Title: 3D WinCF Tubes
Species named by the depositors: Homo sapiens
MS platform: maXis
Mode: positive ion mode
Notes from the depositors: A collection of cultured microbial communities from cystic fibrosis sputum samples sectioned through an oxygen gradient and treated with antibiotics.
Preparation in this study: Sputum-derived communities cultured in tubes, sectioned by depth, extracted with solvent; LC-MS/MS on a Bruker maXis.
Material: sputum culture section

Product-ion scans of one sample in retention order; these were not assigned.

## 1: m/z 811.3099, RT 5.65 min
425.135 100
426.135 39
427.135 15
184.071 13
349.288 11
425.202 10
414.923 10
409.162 9
131.006 9
551.200 9
522.945 9
561.030 9
509.921 8
215.133 8
553.076 8
590.984 8
720.951 8
683.329 8
507.187 8
573.158 8
341.324 8
661.981 8
244.087 7
603.571 7
428.163 7
201.087 7
195.956 7
428.134 7
445.965 7
556.731 7
278.124 6
563.939 6
769.110 6
297.002 6
574.125 6
751.003 6

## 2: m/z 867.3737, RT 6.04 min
453.166 100
454.168 48
455.165 33
437.194 19
666.479 15
225.967 15
211.157 14
168.035 13
753.200 13
453.241 13
216.997 12
809.501 12
721.052 12
508.965 12
137.131 11
582.749 11
757.073 11
604.563 11
662.988 11
810.168 11
459.044 11
850.097 11
574.720 11
423.392 10
456.171 10
605.316 10
676.715 10
656.076 10
455.125 10
518.834 10
720.897 10
177.072 10
448.967 9
605.547 9
268.274 9
848.961 9

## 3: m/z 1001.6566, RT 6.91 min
522.355 100
523.357 36
544.338 32
104.105 25
482.360 15
184.073 14
545.336 11
504.342 11
378.750 10
339.343 10
485.276 10
297.101 10
522.449 10
448.024 9
697.169 9
407.189 9
558.575 9
545.424 9
524.253 9
611.130 8
734.275 8
332.095 7
482.278 7
641.273 7
285.001 7
412.671 7
244.090 7
546.348 7
987.003 7
353.345 7
407.863 7
444.208 6
999.526 6
283.149 6
301.147 6
963.587 6

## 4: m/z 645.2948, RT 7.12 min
286.987 100
465.237 73
466.233 32
645.298 27
371.148 15
351.248 14
467.268 13
234.993 12
323.068 11
499.186 11
144.074 11
242.279 10
242.050 10
406.956 10
561.472 10
642.204 10
639.391 10
184.089 9
200.022 9
421.262 9
479.300 9
130.152 9
483.260 9
264.265 9
287.989 9
336.245 9
505.996 9
184.067 8
349.243 8
381.991 8
292.027 8
367.286 8
263.108 7
630.605 7
568.276 7
584.535 7

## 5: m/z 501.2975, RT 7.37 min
461.264 100
341.301 19
443.253 15
462.270 11
499.376 6
60.909 6
342.317 6
498.363 6
461.345 6
258.851 6
288.104 6
343.317 6
243.838 5
399.134 5
120.965 5
498.539 5
164.008 5
105.926 5
460.454 5
359.226 5
321.274 5
123.076 5
168.801 5
215.186 5
285.072 5
123.124 4
355.212 4
341.341 4
382.995 4
114.087 4
184.097 4
190.979 4
307.113 4
465.158 4
195.001 4
421.288 4

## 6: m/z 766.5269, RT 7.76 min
184.072 100
185.074 31
507.402 15
627.529 14
589.482 13
164.010 10
628.563 10
438.304 10
625.523 10
763.610 9
630.426 9
607.496 9
664.633 9
690.060 9
386.981 9
149.134 8
168.956 8
187.090 8
396.193 8
519.817 8
663.701 8
590.486 7
609.501 7
154.068 7
159.115 7
253.148 7
261.027 7
608.479 7
628.117 7
221.229 7
692.919 7
241.266 7
506.189 7
320.249 7
324.238 7
645.024 7

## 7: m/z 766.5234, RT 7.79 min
184.074 100
185.077 26
589.484 21
186.076 20
627.541 19
607.492 17
508.408 17
762.590 16
254.837 13
161.132 13
766.535 12
47.985 12
629.542 12
164.007 12
187.092 11
509.411 11
135.049 10
464.101 10
605.541 9
637.283 9
270.179 9
313.271 9
625.508 9
631.485 9
764.613 9
186.110 9
150.138 9
607.573 9
608.503 9
146.983 9
165.093 9
237.122 9
512.403 9
270.842 8
277.218 8
300.796 8

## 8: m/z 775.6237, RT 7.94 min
184.073 100
633.586 19
185.075 19
95.085 14
264.257 14
772.565 12
605.560 12
343.251 11
505.335 11
146.981 11
63.897 11
140.063 11
603.527 10
634.596 10
713.487 10
238.111 10
265.277 10
562.571 10
638.291 9
423.196 9
574.565 9
712.537 9
86.095 9
592.555 9
270.312 9
590.534 9
576.556 9
721.500 9
575.464 8
147.113 8
714.475 8
771.502 8
227.886 8
593.555 8
635.572 8
723.477 8

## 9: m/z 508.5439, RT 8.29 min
508.548 100
451.334 41
326.285 13
176.066 11
243.085 11
88.076 10
172.173 10
256.259 10
254.291 10
471.323 10
447.335 9
256.130 9
453.143 9
284.300 9
452.338 9
493.375 9
182.996 9
447.150 8
256.289 8
222.064 8
379.258 8
195.970 8
470.779 8
168.084 8
199.049 8
139.091 7
173.017 7
394.233 7
112.073 7
243.184 7
506.346 7
159.082 7
184.073 7
155.126 7
179.043 7
242.286 7

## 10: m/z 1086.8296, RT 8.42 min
756.554 100
757.563 27
698.485 13
491.155 13
758.547 13
697.459 13
537.478 12
626.569 12
757.640 11
723.505 11
409.922 10
727.092 10
1011.549 10
756.708 10
755.789 10
289.097 9
343.944 9
784.558 9
420.339 9
633.365 9
497.324 8
254.827 8
758.377 8
833.546 8
761.308 7
781.615 7
812.673 7
952.532 7
466.360 7
782.559 7
424.883 7
226.039 7
754.653 7
761.549 7
852.534 7
353.271 7

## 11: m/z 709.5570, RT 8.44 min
353.267 100
379.283 75
184.074 60
380.283 22
125.002 18
354.269 17
381.293 13
160.829 12
528.482 12
209.031 11
86.096 11
529.484 10
349.209 10
185.075 10
484.542 10
607.205 10
73.097 9
301.330 9
565.550 9
261.226 8
565.583 8
379.141 8
644.504 8
355.276 8
265.248 8
633.154 8
652.517 8
378.326 8
315.164 7
707.568 7
156.075 7
170.010 7
252.175 7
276.211 7
555.282 7
705.592 7

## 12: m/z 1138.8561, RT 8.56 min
782.567 100
783.569 62
785.590 20
633.625 19
723.489 15
784.575 14
781.593 11
828.518 10
725.499 9
724.497 9
722.558 9
757.540 9
337.266 9
632.568 9
782.695 9
351.144 8
358.979 8
70.020 8
325.115 8
760.565 8
780.091 8
632.636 8
781.752 8
426.243 7
788.486 7
552.503 7
671.424 7
779.020 7
781.641 7
1107.499 7
575.506 7
742.545 7
809.585 7
334.967 7
786.574 7
512.172 7

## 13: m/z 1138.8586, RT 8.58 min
782.564 100
783.572 53
784.576 26
781.612 21
632.638 17
809.670 13
761.599 12
723.504 10
785.586 10
756.546 10
630.607 9
874.513 8
751.537 8
783.727 8
783.836 8
175.120 8
668.630 7
760.586 7
683.698 7
702.485 7
1134.775 7
782.392 7
698.334 6
727.562 6
622.351 6
645.841 6
722.601 6
512.303 6
783.087 6
184.070 6
757.543 6
577.497 6
634.650 6
578.513 6
810.557 5
500.324 5

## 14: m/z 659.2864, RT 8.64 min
659.288 100
639.309 16
475.327 13
640.305 8
582.245 7
583.245 7
584.199 6
437.397 5
517.386 5
264.263 5
527.231 5
400.323 4
393.079 4
584.264 4
620.379 4
147.121 4
252.270 4
405.078 4
319.722 4
381.033 4
337.020 3
307.135 3
84.043 3
147.005 3
277.209 3
394.087 3
521.433 3
527.189 3
323.194 3
508.369 3
479.963 3
487.259 3
526.183 3
288.111 2
313.268 2
267.122 2

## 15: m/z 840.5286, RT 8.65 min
184.072 100
782.572 23
579.536 22
783.566 17
207.998 15
184.103 15
264.268 12
756.549 11
237.146 11
202.881 11
836.607 11
679.464 10
565.522 10
205.104 10
837.670 10
97.100 9
163.147 9
262.060 9
326.220 9
508.566 9
204.057 9
659.279 9
685.623 9
159.135 9
838.704 9
665.530 9
682.862 9
368.999 8
109.102 8
178.102 8
658.589 8
678.459 8
717.597 8
152.002 8
265.259 8
574.444 8

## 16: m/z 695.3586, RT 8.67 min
659.290 100
637.305 77
581.242 53
638.303 45
582.248 43
184.073 36
393.088 30
525.186 25
583.247 17
321.271 16
189.154 13
393.977 13
577.512 13
248.060 12
283.276 12
167.042 12
692.329 11
438.737 11
185.070 11
661.291 10
257.963 10
341.309 10
638.370 10
206.050 10
509.383 9
518.989 9
577.230 9
584.253 9
379.289 9
337.033 9
383.299 9
643.440 9
379.235 9
586.287 9
295.114 9
393.141 9

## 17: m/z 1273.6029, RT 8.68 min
637.304 100
638.305 59
639.309 31
782.589 26
581.242 18
631.325 15
676.292 15
638.401 12
687.478 12
435.313 11
587.886 11
604.529 11
640.136 11
811.645 11
757.549 11
634.361 11
648.604 11
711.774 11
835.630 11
858.476 11
840.508 10
637.193 10
782.546 10
810.574 10
636.435 9
573.449 9
635.377 9
756.593 9
782.565 9
853.649 9
582.256 8
605.561 8
808.586 8
814.487 8
875.509 8
140.075 8

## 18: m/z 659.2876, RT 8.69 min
659.288 100
582.245 11
639.310 11
583.251 10
526.187 5
176.066 4
640.322 4
145.126 4
344.405 4
102.071 4
508.405 4
514.695 4
527.187 4
476.477 3
366.126 3
432.368 3
257.187 3
303.141 3
391.169 3
587.597 3
638.315 3
215.066 3
395.078 3
184.073 3
188.113 3
551.327 3
161.084 3
511.750 3
164.098 3
283.299 3
286.312 3
339.292 3
135.120 3
450.380 3
600.036 3
235.170 3

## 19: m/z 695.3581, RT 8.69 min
659.288 100
184.073 48
637.309 39
581.246 36
525.179 22
582.248 22
526.176 19
658.559 19
393.087 18
279.239 17
580.602 17
189.161 16
406.888 14
693.495 14
638.303 13
659.366 13
214.175 13
278.207 13
337.028 12
289.354 12
508.217 12
552.573 12
693.620 12
423.315 12
267.165 11
338.176 11
298.034 11
421.231 11
660.301 11
661.279 11
414.316 11
597.570 11
582.351 11
640.312 11
693.563 11
337.021 10

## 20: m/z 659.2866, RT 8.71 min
659.286 100
583.240 27
526.197 20
185.075 14
184.073 13
410.240 13
321.246 13
639.310 13
109.026 12
172.103 12
316.139 12
579.668 12
526.269 12
641.475 12
379.300 11
582.289 11
262.110 11
215.058 11
264.265 11
657.182 11
345.195 10
313.265 10
300.107 10
451.283 10
640.332 10
657.467 10
393.083 9
607.534 9
338.027 9
527.213 9
582.244 9
642.522 9
137.126 9
581.277 9
391.232 9
605.360 9

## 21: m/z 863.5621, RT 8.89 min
184.073 100
604.531 35
605.545 34
283.021 23
89.062 20
603.539 17
77.039 17
675.611 17
232.998 17
150.094 16
353.150 15
843.539 14
522.530 13
164.087 13
660.604 13
745.287 12
124.997 12
204.082 12
397.361 12
185.072 12
449.451 12
678.602 12
269.221 12
603.360 12
161.016 11
605.610 11
844.552 11
143.050 11
146.977 11
834.398 11
279.128 11
342.308 11
409.184 11
863.569 11
83.084 10
690.972 10

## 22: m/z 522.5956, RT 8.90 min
522.596 100
184.073 10
361.303 8
86.104 8
264.122 8
506.148 7
133.085 7
194.156 7
195.097 7
267.005 6
283.179 6
309.260 6
335.263 6
306.281 6
381.324 6
93.883 5
393.334 5
506.564 5
199.054 5
283.312 5
267.119 5
302.221 5
463.368 5
337.171 5
383.329 5
520.570 5
504.656 5
166.085 4
183.114 4
237.042 4
183.881 4
426.404 4
519.002 3
163.002 3
270.318 3
197.134 3

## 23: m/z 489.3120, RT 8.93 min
489.313 100
145.102 10
104.004 9
487.363 9
234.226 8
133.083 7
98.934 7
234.001 7
285.099 7
193.083 6
370.349 6
382.330 6
401.103 6
254.193 6
422.305 6
316.125 6
307.107 6
313.276 6
486.900 6
133.037 5
282.313 5
429.225 5
199.054 5
414.175 5
483.523 5
420.241 5
444.233 5
487.479 5
487.290 4
482.519 4
442.220 4
340.263 4
476.286 4

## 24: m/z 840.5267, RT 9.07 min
184.074 100
579.531 12
783.576 11
577.526 10
836.652 10
724.514 8
659.590 8
723.487 8
838.619 8
837.684 8
840.526 8
782.565 7
838.652 6
564.455 6
781.616 6
146.979 6
167.143 6
167.125 6
778.595 6
649.085 5
185.076 5
305.985 5
306.971 5
655.553 5
264.269 5
341.317 5
654.447 5
550.170 5
633.460 5
633.630 5
837.792 5
282.277 5
500.997 5
777.584 5
655.655 5
778.517 5

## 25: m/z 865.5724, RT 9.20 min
605.545 100
184.075 58
603.536 57
604.529 29
810.581 28
862.613 24
146.991 23
286.988 23
606.549 22
260.103 21
607.553 21
761.562 21
155.103 20
807.416 20
264.242 20
796.680 19
283.055 18
603.608 18
185.075 18
324.163 18
676.617 18
804.570 18
305.983 17
190.864 17
496.305 17
679.588 17
177.088 16
382.050 16
577.512 16
808.566 16
306.860 16
601.517 15
800.557 15
683.496 15
693.526 15
245.219 15

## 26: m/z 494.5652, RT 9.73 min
494.567 100
242.290 8
251.049 6
426.794 6
481.942 6
143.083 5
239.143 5
124.075 5
240.276 5
253.040 5
259.202 5
271.307 5
107.965 5
184.070 5
302.238 5
270.319 4
183.074 4
449.056 4
486.131 4
492.944 4
105.073 4
255.125 4
378.313 4
307.145 4
128.025 4
210.087 4
478.509 4
336.796 4
383.368 4
217.220 4
234.149 4
430.011 4
185.123 4
272.323 4
431.298 4
397.155 3

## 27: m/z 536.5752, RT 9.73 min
536.576 100
282.281 17
284.296 15
280.263 15
533.383 11
495.322 11
283.281 10
281.295 10
206.138 10
299.301 10
87.040 9
83.089 9
264.263 8
177.114 8
534.382 8
358.821 8
491.379 8
168.038 8
285.303 7
340.362 7
496.299 7
292.096 7
444.409 7
464.301 7
290.128 7
485.080 7
265.274 7
221.110 7
232.028 7
237.183 7
437.189 7
355.819 6
141.103 6
529.561 6
165.136 6
208.052 6

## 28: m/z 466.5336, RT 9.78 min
466.534 100
464.427 13
123.120 11
280.163 11
207.130 11
136.106 10
305.134 10
223.987 9
380.935 9
147.019 9
395.335 9
319.175 8
404.302 8
270.312 8
195.127 8
464.734 8
184.074 7
311.743 7
377.305 7
424.325 7
331.306 6
368.320 6
464.473 6
226.194 6
282.273 6
434.301 6
464.307 6
416.378 5
463.372 5
154.092 5
312.326 5
405.286 5
192.945 5
241.099 5
352.352 5

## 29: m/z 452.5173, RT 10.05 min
452.518 100
129.093 16
309.330 16
312.302 14
213.112 12
310.365 12
241.207 12
230.269 11
319.815 11
168.076 10
312.358 10
230.191 9
298.277 9
421.292 9
340.314 8
149.029 8
185.161 8
368.347 8
412.049 8
350.187 8
336.355 7
413.297 7
258.285 7
352.359 7
127.008 6
436.682 5
274.061 5

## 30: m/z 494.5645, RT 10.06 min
494.563 100
254.291 4
492.921 3
268.293 3
172.857 3
272.297 3
105.071 2
242.245 2
426.793 2
90.974 2
287.813 2
436.491 2
85.101 2
362.354 2
468.542 2
492.251 2
242.288 2
225.104 2
306.149 2
318.795 2
138.094 2
387.915 2
286.304 2
382.372 2
433.267 2
441.797 2
244.267 2
492.531 2
270.312 2
418.355 2
421.226 2
492.414 2
302.034 2
490.774 2
184.071 2
211.036 2

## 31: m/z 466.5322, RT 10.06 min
466.534 100
242.274 7
324.187 6
204.833 6
85.100 5
198.067 5
312.301 4
450.488 4
463.457 4
194.123 4
336.179 4
318.280 4
382.317 4
464.206 4
101.958 3
266.291 3
464.422 3
310.344 3
368.361 3
243.295 3
184.070 3
240.269 3
354.341 3
424.382 3
458.953 3
423.346 3
250.111 3
267.242 3
305.141 3
444.932 3
173.136 3
231.072 3
464.331 3
427.294 3
282.312 2
448.937 2

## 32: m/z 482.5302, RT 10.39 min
482.533 100
480.547 65
258.280 34
254.284 30
336.366 27
464.518 23
226.250 21
282.313 20
283.313 20
145.985 14
324.045 13
286.304 13
217.156 12
173.069 12
315.156 11
339.421 11
231.254 10
416.488 10
184.897 10
352.393 10
327.299 10
345.206 10
395.158 10
124.895 9
230.250 9
412.243 9
475.046 9
464.726 9
240.267 9
178.132 8
243.287 8
322.341 8
257.299 8
465.532 8
162.050 8
251.144 8

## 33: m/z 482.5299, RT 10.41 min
482.530 100
254.284 30
464.514 28
480.552 22
282.318 15
176.074 14
228.220 14
461.355 13
148.118 13
97.100 12
267.285 12
283.313 11
242.896 11
258.282 11
105.067 11
437.351 11
338.381 10
242.277 10
86.097 10
462.363 10
322.340 10
383.302 10
129.053 9
256.257 9
248.207 9
325.370 9
442.341 9
228.269 9
162.047 9
367.413 9
369.347 9
259.279 9
268.293 9
340.318 9
478.318 8
231.248 8

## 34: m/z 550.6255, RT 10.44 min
550.620 100
284.291 20
534.567 15
270.319 14
283.282 13
548.477 13
298.308 12
159.117 11
255.281 11
225.003 11
96.084 10
415.137 10
407.317 10
508.554 10
296.293 10
461.897 10
101.069 9
356.930 9
531.521 9
162.052 9
265.267 9
547.398 9
512.591 9
242.174 8
295.281 8
495.569 8
296.255 8
493.567 8
530.980 8
548.403 8
282.313 7
364.222 7
366.373 7
519.898 7
282.277 7
184.070 7

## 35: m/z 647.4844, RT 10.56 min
647.483 100
645.472 14
262.246 9
391.232 8
335.222 8
144.082 7
313.272 7
645.606 7
265.270 6
263.251 6
586.975 6
121.062 6
293.303 6
282.286 6
443.948 6
576.838 6
251.263 5
253.277 5
293.177 5
176.068 5
185.153 5
611.607 5
309.267 5
393.231 5
443.282 5
616.513 5
632.645 5
375.115 5
389.299 5
606.480 5
86.095 5
542.808 5
303.234 5
254.056 4
265.167 4
280.257 4

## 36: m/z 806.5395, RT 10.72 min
184.073 100
738.548 46
146.980 42
625.521 27
603.529 21
739.552 20
751.523 15
749.572 15
747.474 14
750.521 14
443.274 13
257.315 12
152.144 11
738.656 11
741.566 11
394.913 10
336.238 10
249.157 10
617.541 10
206.047 9
803.671 9
469.258 9
400.371 9
752.519 9
803.551 9
216.924 9
228.899 9
128.861 9
520.674 9
621.476 9
485.291 9
605.517 9
682.467 9
738.731 9
339.311 8
749.516 8

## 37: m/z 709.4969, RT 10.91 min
641.509 100
642.506 48
177.104 26
643.520 24
589.573 18
132.007 18
184.074 17
313.268 17
478.322 16
328.234 15
282.279 15
445.331 15
90.978 14
89.060 14
705.673 14
469.335 13
636.564 13
181.212 12
572.487 12
227.176 12
233.020 12
706.503 12
192.032 12
554.518 12
707.452 12
707.526 12
127.073 12
426.285 12
111.980 11
356.044 11
164.004 11
452.402 11
556.397 11
709.489 11
410.763 11
501.499 11

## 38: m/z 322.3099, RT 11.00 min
322.312 100
320.173 17
108.065 13
184.894 13
97.055 13
110.057 13
280.276 12
110.081 11
176.945 11
182.867 11
212.039 11
308.299 10
124.075 10
247.093 10
304.118 10
319.165 10
282.146 10
320.146 10
263.122 9
238.127 9
219.090 8
219.117 8
218.970 7
266.927 7
152.950 6
165.098 6

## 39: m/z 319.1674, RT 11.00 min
319.170 100
213.116 69
97.052 62
176.087 58
139.096 47
136.109 47
179.141 46
211.085 46
214.117 43
208.176 40
124.077 38
302.144 38
135.072 38
237.114 38
110.058 37
236.110 37
238.106 37
236.207 36
191.053 34
301.144 33
262.152 32
317.182 32
306.108 31
212.106 30
276.171 30
277.114 30
291.091 29
261.117 27
202.069 26
279.172 24
305.183 23
211.120 19
184.888 18
291.356 18

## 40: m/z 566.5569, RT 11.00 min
264.269 100
310.309 92
282.281 42
265.270 29
299.304 28
311.307 23
564.514 22
429.328 18
520.573 18
522.569 16
310.180 15
548.552 14
133.081 14
87.033 14
374.865 14
284.286 14
252.271 13
111.113 13
168.040 13
309.324 13
236.239 12
329.341 12
428.183 12
183.001 12
258.285 12
214.251 12
299.271 12
328.342 12
112.054 11
425.395 11
137.056 11
283.282 11
523.564 11
564.393 11
327.339 11
82.063 10
